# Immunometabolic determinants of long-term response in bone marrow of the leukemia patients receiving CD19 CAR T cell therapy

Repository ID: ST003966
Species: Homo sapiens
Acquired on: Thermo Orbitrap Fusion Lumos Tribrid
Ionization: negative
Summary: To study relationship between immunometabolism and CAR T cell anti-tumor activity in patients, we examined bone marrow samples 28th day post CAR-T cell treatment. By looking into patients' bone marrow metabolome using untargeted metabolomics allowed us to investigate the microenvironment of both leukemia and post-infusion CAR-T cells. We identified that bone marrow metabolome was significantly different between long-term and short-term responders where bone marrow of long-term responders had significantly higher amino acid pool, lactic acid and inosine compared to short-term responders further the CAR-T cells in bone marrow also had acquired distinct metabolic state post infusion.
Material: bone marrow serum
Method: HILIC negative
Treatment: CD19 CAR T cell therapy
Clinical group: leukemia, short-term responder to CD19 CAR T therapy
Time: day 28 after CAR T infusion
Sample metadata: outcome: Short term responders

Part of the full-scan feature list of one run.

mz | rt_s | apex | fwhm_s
197.9732 | 360 | 1.1e5 | 15
144.0666 | 361 | 1.4e5 | 3
87.0090 | 362 | 3.7e5 | 2
75.0089 | 362 | 3.6e5 | 2
70.9460 | 363 | 6.5e5 | 10
72.9431 | 363 | 5.7e5 | 13
89.9696 | 363 | 3.0e5 | 14
125.9463 | 363 | 1.3e5 | 15
123.9493 | 363 | 1.3e5 | 15
74.9401 | 363 | 1.1e5 | 11
121.0777 | 363 | 1.1e5 | 4
87.9727 | 364 | 4.0e5 | 6
307.0858 | 364 | 2.6e5 | 3
108.9198 | 364 | 8.2e4 | 11
106.9227 | 364 | 7.9e4 | 14
70.9461 | 365 | 4.3e5 | 2
129.0557 | 366 | 7.4e5 | 15
121.0444 | 366 | 6.0e5 | 10
115.0400 | 366 | 2.9e5 | 20
156.9123 | 366 | 2.1e5 | 10
121.0777 | 366 | 1.8e5 | 9
122.0840 | 366 | 9.6e4 | 10
252.0449 | 367 | 1.2e6 | 2
470.0879 | 367 | 5.6e5 | 2
462.1775 | 367 | 4.8e5 | 3
151.0708 | 367 | 3.9e5 | 17
464.0539 | 367 | 3.3e5 | 2
156.0125 | 367 | 3.0e5 | 2
347.0475 | 367 | 2.7e5 | 2
410.9965 | 367 | 2.4e5 | 2
159.9392 | 367 | 2.3e5 | 15
208.9346 | 367 | 1.8e5 | 3
132.8679 | 367 | 1.8e5 | 12
162.9824 | 367 | 1.4e5 | 11
134.8654 | 367 | 1.3e5 | 8
486.0358 | 367 | 1.3e5 | 2
152.1168 | 367 | 1.3e5 | 12
113.9941 | 367 | 1.3e5 | 3
210.9309 | 367 | 1.1e5 | 3
145.0618 | 367 | 1.0e6 | 3
160.8421 | 367 | 6.4e5 | 8
147.0663 | 367 | 5.9e5 | 3
162.8391 | 367 | 5.6e5 | 7
222.0772 | 367 | 4.5e5 | 2
194.9059 | 367 | 3.8e5 | 3
299.0805 | 367 | 2.7e5 | 3
313.0930 | 367 | 2.5e5 | 5
164.8362 | 367 | 1.5e5 | 6
127.0513 | 367 | 1.4e5 | 3
156.9446 | 367 | 9.8e4 | 15
271.1551 | 367 | 9.5e4 | 3
212.9108 | 367 | 8.9e4 | 7
245.0932 | 367 | 8.8e4 | 3
301.0776 | 367 | 8.5e4 | 2
619.2902 | 368 | 4.3e5 | 3
363.0292 | 368 | 1.8e5 | 3
129.0194 | 369 | 1.8e5 | 14
265.1111 | 369 | 8.7e5 | 3
128.9992 | 369 | 7.9e5 | 3
223.0289 | 369 | 6.2e5 | 3
225.0260 | 369 | 5.7e5 | 3
130.9963 | 369 | 5.7e5 | 3
283.0821 | 369 | 4.0e5 | 3
227.0231 | 369 | 1.9e5 | 2
113.9943 | 369 | 1.4e5 | 11
131.0350 | 369 | 1.3e5 | 11
319.0560 | 369 | 1.2e5 | 2
597.3055 | 369 | 1.1e5 | 3
317.0588 | 369 | 9.7e4 | 2
132.9934 | 369 | 9.2e4 | 2
80.9651 | 369 | 9.2e4 | 2
203.9971 | 369 | 8.4e4 | 3
167.0462 | 370 | 1.0e6 | 2
123.0564 | 370 | 1.8e5 | 2
467.2291 | 370 | 1.3e5 | 2
144.0302 | 370 | 8.6e4 | 3
150.0561 | 370 | 1.1e6 | 3
230.0226 | 370 | 6.1e5 | 3
293.9713 | 370 | 5.8e5 | 2
232.0197 | 370 | 2.1e5 | 3
160.9356 | 370 | 1.6e5 | 13
325.0931 | 370 | 1.4e5 | 3
257.0417 | 370 | 1.2e5 | 3
93.0346 | 370 | 1.2e5 | 3
221.8425 | 370 | 1.1e5 | 13
347.1714 | 370 | 1.0e5 | 4
308.0389 | 370 | 7.7e4 | 2
224.0565 | 371 | 9.1e5 | 3
595.2902 | 371 | 2.1e5 | 3
130.0873 | 371 | 1.2e5 | 5
260.0331 | 371 | 1.1e5 | 3
256.8220 | 371 | 8.3e4 | 10
232.9761 | 371 | 2.3e5 | 3
96.9697 | 371 | 9.5e4 | 14
243.0445 | 371 | 9.2e4 | 3
252.0449 | 372 | 7.6e5 | 3
145.0618 | 372 | 6.1e5 | 2
234.9918 | 372 | 4.7e5 | 4
441.2134 | 372 | 3.0e5 | 3
240.0739 | 372 | 2.5e5 | 3
464.0539 | 372 | 2.4e5 | 2
121.0295 | 372 | 2.3e5 | 17
181.0004 | 372 | 2.2e5 | 12
156.0125 | 372 | 2.0e5 | 3
230.9969 | 372 | 1.9e5 | 6
299.0805 | 372 | 1.5e5 | 2
300.1817 | 372 | 1.2e5 | 2
491.0730 | 372 | 1.1e5 | 2
522.1446 | 372 | 1.1e5 | 6
371.1048 | 372 | 1.1e5 | 10
171.1139 | 372 | 9.3e4 | 4
339.2000 | 372 | 9.2e4 | 11
219.0775 | 372 | 8.4e4 | 13
129.9945 | 372 | 7.9e4 | 9
182.0281 | 372 | 1.3e6 | 3
311.0709 | 372 | 9.3e5 | 3
269.0546 | 372 | 9.3e5 | 3
486.0360 | 372 | 6.8e5 | 3
250.0391 | 372 | 4.4e5 | 2
239.9055 | 372 | 3.4e5 | 10
138.8900 | 372 | 3.2e5 | 15
300.0396 | 372 | 2.2e5 | 10
140.0175 | 372 | 2.0e5 | 3
233.0779 | 372 | 1.6e5 | 3
528.0029 | 372 | 1.6e5 | 3
116.0099 | 372 | 1.5e5 | 15
325.1844 | 372 | 1.5e5 | 17
341.0516 | 372 | 1.5e5 | 4
143.0462 | 372 | 1.4e5 | 3
128.0353 | 372 | 1.3e5 | 3
157.0367 | 372 | 1.3e5 | 10
219.8554 | 372 | 1.2e5 | 21
241.1195 | 372 | 1.2e5 | 4
218.0935 | 372 | 9.3e4 | 11
213.0171 | 372 | 9.1e4 | 9
226.9963 | 372 | 8.9e4 | 14
329.1526 | 372 | 8.8e4 | 9
242.1763 | 372 | 8.4e4 | 15
369.0828 | 373 | 7.9e5 | 3
123.9020 | 373 | 2.2e5 | 15
429.1592 | 373 | 9.7e4 | 3
569.2740 | 373 | 8.8e4 | 3
125.8999 | 373 | 7.9e4 | 14
139.0069 | 374 | 5.4e5 | 3
307.0858 | 374 | 5.6e5 | 2
144.8697 | 374 | 3.5e5 | 13
481.2449 | 374 | 1.2e5 | 6
134.8977 | 375 | 8.3e5 | 14
151.0612 | 375 | 5.3e5 | 6
134.9007 | 375 | 3.7e5 | 14
146.8667 | 375 | 3.5e5 | 14
381.0981 | 375 | 1.3e5 | 2
347.1628 | 375 | 1.1e5 | 5
239.0926 | 375 | 9.1e4 | 8
138.8958 | 375 | 8.4e4 | 10
236.0790 | 375 | 8.0e4 | 2
399.1663 | 375 | 3.1e5 | 2
108.9019 | 375 | 1.9e5 | 26
223.0976 | 375 | 1.7e5 | 3
540.1357 | 375 | 1.5e5 | 3
265.1194 | 375 | 1.4e5 | 3
395.0775 | 375 | 1.3e5 | 2
302.1148 | 375 | 1.1e5 | 3
150.8897 | 375 | 8.9e4 | 14
201.1132 | 375 | 8.2e4 | 9
482.1022 | 376 | 6.1e5 | 4
265.0565 | 376 | 3.9e5 | 3
173.0042 | 376 | 2.0e5 | 10
233.0256 | 376 | 1.4e5 | 4
471.2451 | 376 | 1.1e5 | 5
93.9968 | 376 | 8.3e4 | 4
94.9250 | 376 | 1.2e6 | 18
327.0988 | 376 | 7.9e5 | 2
241.9026 | 376 | 2.3e5 | 10
411.2027 | 376 | 1.7e5 | 4
220.9710 | 376 | 1.4e5 | 10
110.8990 | 376 | 1.3e5 | 12
152.8837 | 376 | 1.2e5 | 17
150.8866 | 376 | 1.1e5 | 17
262.0391 | 376 | 9.3e4 | 2
175.0013 | 376 | 9.1e4 | 9
159.0411 | 376 | 8.7e4 | 9
118.8996 | 376 | 8.6e4 | 13
309.1709 | 376 | 8.5e4 | 17
221.8524 | 376 | 8.1e4 | 21
155.8657 | 377 | 8.6e5 | 12
293.1759 | 377 | 6.3e5 | 15
162.8425 | 377 | 3.5e5 | 10
170.8333 | 377 | 3.4e5 | 10
164.8392 | 377 | 3.2e5 | 10
253.0831 | 377 | 2.7e5 | 3
217.0030 | 377 | 2.7e5 | 13
168.8362 | 377 | 2.3e5 | 9
114.9341 | 377 | 2.3e5 | 26
172.8305 | 377 | 2.1e5 | 10
96.9221 | 377 | 2.0e5 | 19
236.1054 | 377 | 1.9e5 | 39
137.9865 | 377 | 1.9e5 | 4
311.1688 | 377 | 1.8e5 | 15
216.8538 | 377 | 1.7e5 | 9
